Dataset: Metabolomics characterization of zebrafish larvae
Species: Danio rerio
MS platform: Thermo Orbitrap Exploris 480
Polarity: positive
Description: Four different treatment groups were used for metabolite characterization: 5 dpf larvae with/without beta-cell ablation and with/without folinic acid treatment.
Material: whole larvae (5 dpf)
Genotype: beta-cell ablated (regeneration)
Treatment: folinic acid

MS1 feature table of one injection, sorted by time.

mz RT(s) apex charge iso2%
764.737 549 6.3e5 1 94
180.966 549 6.0e5 - -
826.777 549 5.6e5 1 -
598.795 549 5.4e5 1 48
616.809 549 5.2e5 - -
100.063 549 5.0e5 - -
322.874 549 4.9e5 - -
568.784 549 4.8e5 - -
500.817 549 4.7e5 - -
486.838 549 4.1e5 - -
696.776 549 4.0e5 1 45
302.905 549 3.7e5 - -
862.715 549 3.6e5 1 63
99.055 549 3.4e5 - -
402.840 549 3.4e5 - -
276.868 549 3.3e5 - -
306.861 549 3.3e5 - -
708.829 549 3.2e5 - -
140.082 549 2.5e5 - -
278.943 549 2.5e5 - -
794.752 549 2.5e5 1 61
806.806 549 2.5e5 - -
714.784 549 2.5e5 - -
420.852 549 2.4e5 - -
652.745 549 2.3e5 - -
498.859 549 2.3e5 - -
83.224 549 2.2e5 - -
488.836 549 2.2e5 - -
502.815 549 2.1e5 - -
376.920 549 2.0e5 - -
744.769 549 2.0e5 - -
710.827 549 2.0e5 - -
812.762 549 2.0e5 - -
408.806 549 1.9e5 - -
793.764 549 1.9e5 - -
689.773 549 1.9e5 2 -
334.919 549 1.8e5 - -
792.778 549 1.6e5 - -
745.769 549 1.6e5 - -
654.744 549 1.6e5 - -
111.079 549 1.5e5 - -
746.768 549 1.5e5 - -
670.759 549 1.5e5 - -
570.780 549 1.5e5 - -
456.791 549 1.4e5 - -
236.931 549 1.4e5 - -
334.866 549 1.4e5 - -
662.793 549 1.4e5 - -
72.068 549 1.4e5 - -
80.534 549 1.4e5 - -
894.724 549 1.3e5 - -
410.804 549 1.3e5 - -
752.721 549 1.3e5 - -
738.761 549 1.3e5 - -
604.759 549 1.3e5 - -
586.813 549 1.3e5 - -
707.789 549 1.3e5 - -
506.783 549 1.3e5 - -
739.761 549 1.3e5 - -
762.764 549 1.2e5 - -
843.747 549 1.2e5 1 -
787.750 549 1.2e5 - -
687.790 549 1.2e5 - -
611.808 549 1.2e5 - -
842.752 549 1.2e5 - -
85.040 549 1.2e5 - -
647.793 549 1.1e5 - -
836.738 549 1.1e5 1 -
786.754 549 1.1e5 - -
98.047 549 1.1e5 - -
572.877 549 1.1e5 - -
768.735 549 1.1e5 - -
75.055 549 1.1e5 - -
835.746 549 1.0e5 - -
511.833 549 1.0e5 - -
111.915 549 1.0e5 - -
788.748 549 9.9e4 - -
737.764 549 9.8e4 - -
404.838 549 9.7e4 - -
742.786 549 9.4e4 - -
317.877 549 9.4e4 - -
413.856 549 9.2e4 - -
884.737 549 9.0e4 - -
646.793 549 8.7e4 - -
785.767 549 8.7e4 - -
841.762 549 8.0e4 - -
709.786 549 7.8e4 - -
83.223 549 7.8e4 - -
816.771 549 7.7e4 - -
554.768 549 7.5e4 - -
598.834 549 7.4e4 - -
732.752 549 7.3e4 - -
709.741 549 7.2e4 - -
280.950 549 7.0e4 - -
474.802 549 6.6e4 - -
518.830 549 4.0e5 - -
315.879 549 3.0e5 - -
609.809 549 2.3e5 - -
596.836 549 2.1e5 - -
892.726 549 1.8e5 - -
319.873 549 1.8e5 - -
848.699 549 1.4e5 - -
850.697 549 1.3e5 - -
378.928 549 1.1e5 - -
865.762 549 9.1e4 - -
743.785 549 9.0e4 - -
670.854 549 7.7e4 - -
402.880 549 7.4e4 - -
693.799 549 7.3e4 - -
766.281 549 7.1e4 - -
834.755 549 6.6e4 - -
81.045 550 5.5e5 - -
79.990 550 2.9e5 - -
139.942 550 2.1e5 - -
204.094 550 7.5e4 - -
813.730 550 6.7e4 - -
136.933 552 4.1e5 - -
140.936 552 4.1e5 - -
96.925 552 1.3e5 - -
136.951 552 9.0e4 - -
77.927 552 8.4e4 - -
123.920 553 6.0e5 - -
81.045 553 5.0e5 - -
74.060 553 2.3e5 - -
109.917 554 6.4e5 - -
85.076 554 5.2e5 - -
470.807 555 6.4e5 1 47
710.787 555 6.2e5 - -
292.882 555 6.1e5 - -
180.966 555 5.8e5 - -
174.896 555 4.9e5 - -
610.852 555 4.6e5 - -
96.928 555 4.1e5 - -
136.935 555 3.3e5 - -
598.794 555 3.2e5 1 -
486.838 555 3.0e5 - -
616.810 555 2.1e5 - -
310.829 555 2.1e5 - -
231.989 555 1.9e5 - -
392.907 555 1.8e5 - -
278.866 555 1.2e5 - -
234.897 555 1.2e5 - -
532.825 555 8.9e4 - -
688.773 555 7.5e4 - -
534.845 555 7.2e4 - -
430.910 555 7.1e4 - -
795.755 555 6.7e4 - -
472.823 555 6.7e4 - -
568.784 556 3.6e5 - -
278.952 556 2.5e5 1 -
214.850 556 2.4e5 - -
294.929 556 2.3e5 - -
750.721 556 2.0e5 - -
864.714 556 1.9e5 - -
376.929 556 1.7e5 1 47
596.836 556 1.5e5 - -
488.836 556 1.4e5 - -
180.872 556 1.3e5 - -
456.791 556 1.2e5 - -
330.819 556 1.2e5 - -
554.768 556 1.1e5 - -
446.762 556 1.1e5 - -
702.737 556 9.0e4 - -
274.852 556 8.9e4 - -
250.808 556 8.5e4 - -
855.714 556 8.3e4 - -
748.765 556 7.9e4 - -
598.834 556 7.9e4 - -
490.884 556 7.6e4 - -
312.827 556 7.4e4 - -
650.787 556 7.3e4 - -
807.717 556 7.2e4 - -
474.802 556 6.9e4 - -
81.045 557 4.3e5 - -
109.917 558 3.8e5 - -
530.827 558 1.1e5 - -
178.109 558 9.3e4 - -
177.967 558 7.7e4 - -
179.093 558 5.6e5 1 -
85.076 558 5.2e5 1 -
197.103 558 5.1e5 1 -
196.119 558 3.1e5 1 -
202.108 558 1.4e5 - -
167.093 558 6.7e4 - -
250.153 561 2.7e5 - -
212.197 562 3.4e5 - -
454.833 562 6.9e4 - -
120.966 563 5.0e5 - -
302.905 563 4.1e5 1 22
274.910 563 2.8e5 - -
356.856 563 1.5e5 - -
104.992 564 4.2e5 - -
156.042 564 3.8e5 1 9
204.928 564 2.9e5 - -
162.899 564 1.9e5 - -
196.878 564 1.6e5 - -
496.901 564 1.5e5 - -
438.859 564 7.8e4 - -
211.194 564 6.7e4 - -
398.923 564 4.3e5 1 25
340.882 564 2.0e5 - -
384.908 564 1.3e5 - -
286.931 565 4.7e5 - -
258.936 565 2.8e5 - -
324.908 565 2.8e5 - -
480.927 565 2.4e5 1 21
422.885 565 1.0e5 - -
158.922 565 9.8e4 - -
466.911 565 7.5e4 - -
282.897 565 7.0e4 - -
90.977 566 3.7e5 - -
368.934 566 2.1e5 - -
406.911 566 1.3e5 - -
562.930 566 1.2e5 - -
164.992 566 9.4e4 - -
450.937 566 1.5e5 1 -
488.914 566 9.9e4 - -
78.956 567 5.4e5 - -
188.954 567 2.9e5 - -
104.107 567 1.4e5 - -
87.977 567 1.4e5 - -
106.951 567 1.3e5 - -
103.951 567 1.2e5 - -
146.926 567 7.4e4 - -
163.098 568 7.4e4 - -
91.972 569 8.1e4 - -
146.019 569 7.5e4 - -
77.969 569 7.0e4 - -
352.960 569 5.4e5 - -
464.953 569 4.9e5 - -
434.963 569 4.9e5 1 7
612.985 569 4.5e5 1 -
582.996 569 3.3e5 1 -
546.956 569 3.2e5 1 14
516.966 569 3.1e5 1 13
679.014 569 3.0e5 1 -
554.943 569 2.5e5 1 -
472.940 569 2.5e5 1 -
694.988 569 2.2e5 - -
636.946 569 1.6e5 - -
247.004 569 1.6e5 1 -
628.959 569 1.5e5 - -
266.923 569 1.5e5 - -
761.017 569 1.4e5 1 -
776.991 569 1.2e5 - -
680.973 569 1.2e5 - -
256.941 569 1.1e5 - -
532.940 569 1.1e5 - -
570.917 569 1.0e5 - -
718.949 569 1.0e5 - -
376.921 569 8.9e4 - -
466.951 569 7.8e4 - -
800.953 569 7.6e4 - -
710.962 569 7.6e4 - -
843.021 569 7.4e4 - -
858.994 569 6.9e4 - -
228.983 569 6.9e4 - -
622.929 569 6.7e4 - -
762.976 569 6.7e4 - -
597.011 570 7.1e5 1 -
418.989 570 7.0e5 - -
500.992 570 5.2e5 - -
456.966 570 4.1e5 1 -
538.969 570 4.0e5 1 -
598.969 570 1.6e5 - -
664.999 570 1.4e5 1 -
360.947 570 1.3e5 - -
747.001 570 9.9e4 - -
644.933 570 7.7e4 - -
516.988 570 7.1e4 - -
212.972 571 1.5e5 - -
246.933 571 1.5e5 - -
104.989 571 1.3e5 - -
178.059 571 1.0e5 - -
329.009 571 8.9e4 - -
328.936 571 8.0e4 - -
486.977 571 7.4e4 - -
390.937 571 4.0e5 - -
620.972 571 2.1e5 1 -
524.953 571 1.3e5 - -
344.984 571 1.2e5 - -
702.975 571 1.2e5 - -
442.949 571 1.1e5 - -
606.957 571 9.1e4 - -
200.041 571 7.9e4 - -
496.959 571 6.7e4 1 -
250.949 572 2.9e5 - -
240.967 572 2.0e5 - -
278.944 572 1.9e5 - -
180.904 572 1.8e5 - -
262.982 572 1.7e5 - -
313.025 572 1.5e5 - -
332.952 572 1.3e5 - -
231.022 572 1.3e5 - -
294.918 572 1.2e5 - -
268.915 572 7.9e4 - -
293.963 572 7.9e4 1 -
419.993 572 7.8e4 - -
458.924 572 7.8e4 - -
348.926 572 7.3e4 - -
164.930 573 4.1e5 - -
149.018 573 2.6e5 - -
142.948 573 2.0e5 - -
228.946 573 1.0e5 - -
262.907 573 8.7e4 - -
404.973 573 7.8e4 - -
540.927 573 7.3e4 - -
227.991 573 7.0e4 - -
414.955 573 6.6e4 - -
144.927 575 6.9e5 - -
215.079 575 2.7e5 1 -
199.105 575 1.1e5 - -
180.978 575 8.6e4 - -
255.098 576 1.4e5 - -
100.063 579 2.7e5 - -
94.930 582 1.3e5 - -
87.092 582 3.2e5 1 -
151.109 582 2.0e5 - -
128.118 582 9.6e4 - -
176.875 582 9.3e4 - -
119.082 582 7.5e4 - -
265.112 599 1.2e5 - -
103.087 601 2.5e5 - -
101.071 601 1.9e5 - -
118.086 607 3.3e5 - -
118.086 613 3.4e5 - -
101.071 615 1.8e5 - -
170.146 615 1.4e5 - -
357.250 619 4.7e5 1 2
100.063 621 2.0e5 1 -
75.055 621 6.9e4 - -
101.071 621 1.9e5 - -
77.091 621 1.5e5 - -
102.055 621 9.8e4 - -
179.128 622 1.7e5 2 -
85.076 623 5.2e5 - -
118.086 623 3.2e5 - -
85.076 630 6.5e5 - -
72.081 634 6.4e5 - -
111.055 634 9.9e4 - -
111.092 634 8.7e4 - -
113.107 634 7.0e4 - -
369.250 635 6.6e5 1 2
185.128 635 2.7e5 2 -
227.655 635 1.3e5 2 -
508.003 635 1.0e5 1 -
220.647 635 9.4e4 2 -
212.197 635 8.7e4 - -
89.107 635 6.5e5 - -
161.128 635 3.0e5 - -
116.071 635 2.7e5 1 -
115.087 635 7.5e4 - -
279.686 635 6.9e4 2 -
169.095 637 1.0e5 - -
94.111 637 9.6e4 - -
154.130 637 7.5e4 - -
153.120 637 7.0e4 - -
199.091 637 6.6e4 - -
137.103 637 4.4e5 - -
84.081 637 3.8e5 1 -
102.091 637 3.3e5 - -
90.095 637 1.9e5 - -
99.092 637 1.3e5 - -
104.107 637 1.2e5 - -
186.058 637 7.6e4 - -
190.144 637 6.9e4 - -
114.066 638 5.6e5 - -
154.124 638 4.3e5 - -
204.134 638 2.0e5 1 -
191.077 638 1.1e5 - -
74.096 639 2.2e5 - -
399.145 639 2.0e5 1 -
108.105 639 1.4e5 - -
229.103 639 7.3e4 - -
252.144 639 7.0e4 - -
89.107 641 6.4e5 - -
88.076 641 2.9e5 - -
200.185 641 8.7e4 - -
272.018 643 6.1e5 1 40
140.002 643 5.3e5 - -
175.144 643 9.6e4 - -
252.109 643 9.0e4 - -
82.053 644 1.3e5 - -
189.135 644 6.2e5 1 -
176.116 645 1.2e5 - -
184.124 646 1.8e5 - -
127.098 647 1.4e5 - -
138.105 647 1.2e5 - -
72.081 647 6.7e5 - -
130.097 647 5.1e5 1 -
197.101 647 1.4e5 1 -
97.040 647 9.7e4 - -
100.076 647 8.2e4 - -
70.065 647 7.9e4 - -
80.037 649 1.2e5 - -
199.200 651 1.9e5 - -
74.096 651 2.7e5 - -
189.173 651 1.3e5 - -
70.065 651 7.2e4 - -
88.076 652 3.0e5 - -
